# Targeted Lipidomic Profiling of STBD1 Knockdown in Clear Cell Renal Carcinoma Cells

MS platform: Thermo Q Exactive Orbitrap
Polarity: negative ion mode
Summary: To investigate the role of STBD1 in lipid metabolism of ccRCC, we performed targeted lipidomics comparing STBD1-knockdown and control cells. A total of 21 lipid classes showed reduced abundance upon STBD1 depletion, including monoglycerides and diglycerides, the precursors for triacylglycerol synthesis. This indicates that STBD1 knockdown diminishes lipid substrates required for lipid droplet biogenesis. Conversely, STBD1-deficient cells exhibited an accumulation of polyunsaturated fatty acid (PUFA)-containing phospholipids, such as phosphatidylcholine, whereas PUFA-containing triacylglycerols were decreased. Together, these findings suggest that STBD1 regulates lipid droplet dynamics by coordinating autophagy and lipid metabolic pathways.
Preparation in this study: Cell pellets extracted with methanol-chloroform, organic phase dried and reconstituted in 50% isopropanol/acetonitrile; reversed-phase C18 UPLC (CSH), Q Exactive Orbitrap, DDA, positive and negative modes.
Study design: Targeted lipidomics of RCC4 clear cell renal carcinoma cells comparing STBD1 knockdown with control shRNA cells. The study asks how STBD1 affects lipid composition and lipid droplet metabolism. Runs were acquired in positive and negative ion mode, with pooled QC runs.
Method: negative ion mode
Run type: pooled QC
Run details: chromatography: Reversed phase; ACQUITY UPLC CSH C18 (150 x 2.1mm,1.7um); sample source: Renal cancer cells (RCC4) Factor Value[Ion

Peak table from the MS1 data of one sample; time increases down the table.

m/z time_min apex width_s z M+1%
307.852 13.70 1.5e4 25 - -
236.105 13.73 9.2e4 10 - -
833.796 13.73 9.1e4 128 - -
712.579 13.73 8.2e4 8 - -
239.903 13.73 5.6e4 12 - -
225.897 13.73 3.9e4 22 - -
396.892 13.73 2.7e4 46 - -
794.433 13.73 2.5e4 8 - -
900.670 13.73 2.3e4 15 1 55
247.983 13.73 2.2e4 26 - -
285.909 13.73 2.2e4 13 - -
390.892 13.73 1.9e4 12 - -
854.626 13.73 1.9e4 12 - -
575.864 13.73 1.8e4 51 - -
769.454 13.73 1.7e4 7 - -
760.624 13.73 1.7e4 10 - -
299.961 13.73 1.7e4 10 - -
674.486 13.73 1.7e4 48 - -
375.878 13.73 1.7e4 34 - -
464.879 13.73 1.6e4 22 - -
226.966 13.73 1.5e4 51 - -
225.960 13.73 1.5e4 17 - -
786.639 13.75 7.3e4 10 1 50
703.547 13.75 4.9e4 8 1 61
718.856 13.75 4.1e4 70 - -
364.878 13.75 3.5e4 83 - -
1085.780 13.75 3.3e4 12 1 66
507.877 13.75 2.8e4 54 1 51
786.844 13.75 2.8e4 53 - -
730.566 13.75 2.8e4 8 - -
443.866 13.75 2.2e4 31 - -
783.446 13.75 2.0e4 12 1 63
860.848 13.75 1.8e4 41 - -
241.946 13.75 1.7e4 13 - -
796.431 13.75 1.6e4 7 - -
781.563 13.75 1.6e4 8 - -
215.868 13.78 2.4e4 36 - -
1265.984 13.78 1.5e4 28 - -
942.718 13.81 1.3e5 23 1 60
708.652 13.84 9.7e4 8 - -
